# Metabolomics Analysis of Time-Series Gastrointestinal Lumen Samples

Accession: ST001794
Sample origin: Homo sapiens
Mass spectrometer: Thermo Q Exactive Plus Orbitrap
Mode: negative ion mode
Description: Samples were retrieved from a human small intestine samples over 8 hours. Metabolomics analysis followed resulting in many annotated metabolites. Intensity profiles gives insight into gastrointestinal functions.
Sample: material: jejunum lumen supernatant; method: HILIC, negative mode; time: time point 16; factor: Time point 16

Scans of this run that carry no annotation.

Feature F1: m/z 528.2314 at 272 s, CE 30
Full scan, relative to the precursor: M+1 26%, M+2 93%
78.9173	100
448.3069	4

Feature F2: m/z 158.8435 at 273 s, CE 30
78.9173	100
158.8435	19

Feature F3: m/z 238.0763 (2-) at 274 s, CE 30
96.9584	67
238.0764	100
379.1950	21

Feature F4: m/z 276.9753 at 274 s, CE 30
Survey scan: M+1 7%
80.9152	22
180.0270	6
195.0509	100

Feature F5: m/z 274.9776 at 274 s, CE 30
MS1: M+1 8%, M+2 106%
78.9173	20
180.0273	6
195.0509	100

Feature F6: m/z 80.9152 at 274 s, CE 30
80.9152	100

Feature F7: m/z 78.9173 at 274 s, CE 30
78.9172	100

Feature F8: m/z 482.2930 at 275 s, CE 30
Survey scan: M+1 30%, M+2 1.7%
53.5874	3
53.5907	1
120.5700	1
201.1176	1
482.2927	100

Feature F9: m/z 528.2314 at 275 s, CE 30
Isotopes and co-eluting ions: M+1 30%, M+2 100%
78.9173	100
448.3062	4

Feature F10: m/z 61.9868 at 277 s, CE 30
58.9279	1
61.9868	100

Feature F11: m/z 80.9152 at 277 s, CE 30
80.9152	100

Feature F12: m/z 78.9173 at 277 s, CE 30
78.9173	100

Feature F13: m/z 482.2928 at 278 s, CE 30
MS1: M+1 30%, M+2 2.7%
482.1251	1
482.2927	100
482.4243	1
482.4543	1

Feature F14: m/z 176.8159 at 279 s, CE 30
52.0073	1
67.9512	1
78.9171	14
176.8158	100

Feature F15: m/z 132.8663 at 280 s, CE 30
69.6491	2
80.1153	2
83.1447	2
86.7094	2
92.8127	2
127.6032	2
132.8662	100

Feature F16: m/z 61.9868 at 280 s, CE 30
61.9868	100

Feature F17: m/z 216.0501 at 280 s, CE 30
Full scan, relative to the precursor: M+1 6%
54.0115	1
134.8635	5
136.8613	1
206.1309	1
216.0501	100

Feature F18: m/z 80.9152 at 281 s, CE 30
80.9152	100

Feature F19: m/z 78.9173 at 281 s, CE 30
59.0826	1
76.8811	1
78.9173	100

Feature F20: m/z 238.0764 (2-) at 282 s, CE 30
96.9584	76
238.0764	100
379.1932	20

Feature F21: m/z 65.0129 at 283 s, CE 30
52.2474	1
55.0664	1
59.7792	1
65.0129	100

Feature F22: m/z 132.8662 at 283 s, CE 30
132.8662	100

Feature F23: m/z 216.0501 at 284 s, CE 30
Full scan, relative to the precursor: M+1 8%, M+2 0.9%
54.0113	1
54.0144	1
134.8636	1
216.0501	100

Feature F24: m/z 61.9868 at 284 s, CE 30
61.9868	100

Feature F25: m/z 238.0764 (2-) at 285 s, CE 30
76.7419	3
96.9584	70
144.6784	4
200.7097	6
238.0766	100
322.7682	4
379.1926	18
398.8886	4

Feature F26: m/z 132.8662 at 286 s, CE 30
56.8454	1
59.8956	1
79.0513	1
89.3599	1
99.6913	1
111.6578	1
118.4438	1
132.8662	100

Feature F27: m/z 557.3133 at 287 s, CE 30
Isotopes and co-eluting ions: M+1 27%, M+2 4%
261.1432	3
274.0939	3
304.2132	5
449.3255	76
557.3140	100

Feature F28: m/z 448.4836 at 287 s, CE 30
74.0231	100
386.3048	8

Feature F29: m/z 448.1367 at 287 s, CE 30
74.0231	100
386.3047	8

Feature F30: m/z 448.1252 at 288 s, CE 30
74.0231	100
386.3051	7

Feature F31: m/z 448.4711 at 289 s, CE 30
74.0231	100
386.3049	7

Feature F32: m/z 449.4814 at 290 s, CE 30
74.0231	100
75.0264	8
387.3081	7

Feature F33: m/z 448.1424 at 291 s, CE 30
74.0231	100
386.3051	7

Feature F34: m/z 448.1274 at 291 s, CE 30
74.0231	100
386.3052	7

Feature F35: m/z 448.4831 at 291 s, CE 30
74.0231	100
386.3047	7

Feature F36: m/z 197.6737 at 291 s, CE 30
57.0105	86
62.9498	100
119.0226	91
168.0719	90

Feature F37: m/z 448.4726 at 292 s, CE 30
74.0231	100
386.3051	7

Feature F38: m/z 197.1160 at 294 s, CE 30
62.5688	89
63.6369	100
83.1310	89
83.3063	97

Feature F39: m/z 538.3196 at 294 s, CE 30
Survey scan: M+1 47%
202.2349	2
302.2962	1
538.3189	100

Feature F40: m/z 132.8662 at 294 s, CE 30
52.3638	3
62.6123	3
73.3720	3
115.2422	3
118.7336	3
121.5667	3
132.8661	100

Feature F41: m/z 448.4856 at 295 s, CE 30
74.0231	100
404.3158	7

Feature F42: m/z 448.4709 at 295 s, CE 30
74.0231	100
404.3155	6

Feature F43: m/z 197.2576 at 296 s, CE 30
108.9568	93
133.3524	100
174.5054	89

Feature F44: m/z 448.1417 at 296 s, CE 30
74.0231	100
404.3152	7

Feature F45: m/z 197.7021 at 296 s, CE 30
62.9063	88
84.5956	94
93.2080	100
103.3989	96

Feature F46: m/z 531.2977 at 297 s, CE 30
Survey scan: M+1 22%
55.9483	2
59.0328	3
63.0008	2
80.9150	3
531.2979	100

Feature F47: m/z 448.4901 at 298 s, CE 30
74.0231	100
404.3161	8

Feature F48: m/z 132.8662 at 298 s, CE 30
50.5586	3
59.0752	3
127.6939	3
132.8662	100

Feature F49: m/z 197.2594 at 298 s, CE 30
50.9422	81
51.5411	76
82.9595	92
122.3857	100
127.2444	82
149.6564	96
189.7898	82

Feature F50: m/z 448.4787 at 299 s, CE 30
74.0231	100
404.3155	8

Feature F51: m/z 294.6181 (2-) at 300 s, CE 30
79.9557	25
149.0590	7
229.0168	14
294.6182	100
360.2202	35
361.2230	4

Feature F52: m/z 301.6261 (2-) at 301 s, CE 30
79.9558	53
199.3811	5
243.0320	6
301.6261	100
360.2206	45
361.2252	2

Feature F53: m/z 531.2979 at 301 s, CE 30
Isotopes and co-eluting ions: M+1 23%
59.0326	2
60.9665	1
60.9772	1
112.0937	1
116.9020	1
156.9370	1
197.2344	1
217.0110	1
263.2085	2
344.3610	1
503.5741	1
531.2980	100

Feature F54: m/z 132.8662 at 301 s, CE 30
102.8623	1
124.4196	1
132.8661	100

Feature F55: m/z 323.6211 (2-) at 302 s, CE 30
96.9584	8
199.0257	4
293.6105	100
294.1126	16
323.6214	19

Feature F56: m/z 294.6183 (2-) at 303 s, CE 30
79.9558	25
82.0161	1
109.6787	1
115.5076	2
149.0590	7
200.0090	2
200.0266	3
229.0167	15
294.6183	100
314.6310	2
318.1735	2
360.2198	35
360.2662	2
361.2212	2

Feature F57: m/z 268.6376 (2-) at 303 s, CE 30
74.0231	84
186.4214	3
230.2619	4
268.6374	100
463.2509	47
464.2568	6

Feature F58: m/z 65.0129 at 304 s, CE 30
56.8957	1
57.5617	1
65.0129	100

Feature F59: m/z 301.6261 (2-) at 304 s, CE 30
79.9558	59
301.6262	100
360.2204	53

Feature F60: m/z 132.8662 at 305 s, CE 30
132.8662	100

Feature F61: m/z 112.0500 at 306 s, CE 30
50.1049	2
62.5336	2
105.4039	2
112.0500	100

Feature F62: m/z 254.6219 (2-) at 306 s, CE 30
74.0231	100
96.9584	45
254.6219	71
435.2194	45
436.2230	6

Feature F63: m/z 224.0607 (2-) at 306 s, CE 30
96.9585	51
100.0024	29
108.0439	12
123.0436	13
165.0417	3
180.0652	8
224.0603	100
351.1621	30
352.1657	6

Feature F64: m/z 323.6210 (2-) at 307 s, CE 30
96.9589	5
293.6106	100
294.1119	20
323.6206	28

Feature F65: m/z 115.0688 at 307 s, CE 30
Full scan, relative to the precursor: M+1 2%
51.9847	2
69.9207	2
115.0688	100

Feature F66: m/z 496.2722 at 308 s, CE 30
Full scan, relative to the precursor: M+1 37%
87.9255	1
297.0508	1
414.0273	1
496.2719	100

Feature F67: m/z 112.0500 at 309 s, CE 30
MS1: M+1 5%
112.0500	100

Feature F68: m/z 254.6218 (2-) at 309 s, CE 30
74.0231	100
96.9585	45
254.6218	80
435.2193	47
436.2234	7

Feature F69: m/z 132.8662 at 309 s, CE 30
53.4459	2
91.3682	2
101.3625	2
103.8180	2
117.7261	2
132.8661	100

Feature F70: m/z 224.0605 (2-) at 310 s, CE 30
73.9218	2
96.9585	43
100.0022	16
108.0439	13
111.7631	2
123.0439	3
134.1201	2
148.7580	2
201.9989	3
224.0605	100
277.7585	2
280.8383	2
351.1616	36
352.1644	3

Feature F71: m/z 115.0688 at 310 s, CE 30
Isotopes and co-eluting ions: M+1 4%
114.9335	3
115.0688	100

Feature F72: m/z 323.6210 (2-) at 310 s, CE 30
96.9587	13
293.6108	100
294.1116	13
323.6201	23
490.2644	6

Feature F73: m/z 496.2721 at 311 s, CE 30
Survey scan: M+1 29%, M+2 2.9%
124.0643	1
124.0757	1
496.2720	100

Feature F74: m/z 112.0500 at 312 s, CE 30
58.3275	5
67.1206	7
71.4516	5
71.4827	5
87.5574	5
101.6212	5
112.0500	100

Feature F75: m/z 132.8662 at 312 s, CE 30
132.8662	100

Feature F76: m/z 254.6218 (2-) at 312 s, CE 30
53.7917	6
54.5219	5
62.5174	5
74.0232	100
77.0561	5
78.4370	5
94.7443	5
96.9586	34
162.5856	5
168.7177	5
254.6215	65
378.0204	5
404.7088	5
435.2195	45

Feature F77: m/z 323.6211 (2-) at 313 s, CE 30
96.9585	15
199.0471	5
293.6107	100
294.1116	14
323.6210	22

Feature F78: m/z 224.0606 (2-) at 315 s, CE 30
96.9585	86
224.0605	100
351.1623	26
352.1664	4

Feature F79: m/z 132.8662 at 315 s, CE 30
127.9637	1
132.8662	100

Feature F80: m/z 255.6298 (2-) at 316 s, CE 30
74.0231	74
96.9584	10
200.2961	9
219.8439	9
255.6297	100
437.2358	45
438.2408	3

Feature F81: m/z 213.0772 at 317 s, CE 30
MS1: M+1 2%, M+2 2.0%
63.9608	5
64.9687	15
86.0457	1
93.0521	1
107.9942	1
108.9950	1
128.0921	1
136.0426	1
142.0032	2
147.0993	6
149.1152	10
177.9024	2
197.9902	2
213.0770	100

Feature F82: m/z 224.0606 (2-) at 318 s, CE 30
96.9585	75
224.0605	100
351.1621	21

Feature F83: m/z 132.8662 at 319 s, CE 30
63.8972	1
82.1661	1
117.2677	1
125.3507	1
132.8662	100

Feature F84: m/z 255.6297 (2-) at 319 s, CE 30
74.0231	78
96.9585	13
255.6296	100
437.2350	46
438.2381	8

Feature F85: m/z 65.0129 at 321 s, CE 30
64.0051	2
64.9440	2
65.0129	100

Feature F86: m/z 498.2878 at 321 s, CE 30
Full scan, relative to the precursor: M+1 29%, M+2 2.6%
498.1151	1
498.2876	100
498.4626	1
498.5077	1

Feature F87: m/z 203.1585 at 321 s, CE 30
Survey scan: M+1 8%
63.5946	96
71.4704	100
76.7412	92

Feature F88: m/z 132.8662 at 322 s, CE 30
108.9149	1
132.8662	100

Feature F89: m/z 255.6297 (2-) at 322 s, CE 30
74.0232	81
96.9584	17
255.6295	100
437.2341	47
438.2373	4

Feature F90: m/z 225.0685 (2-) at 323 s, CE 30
63.5978	1
82.6965	1
96.9585	28
121.1753	1
141.0611	1
185.8453	2
225.0684	100
266.9599	1
272.9569	1
346.0070	1
353.1783	20

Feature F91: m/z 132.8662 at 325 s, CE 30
132.8662	100
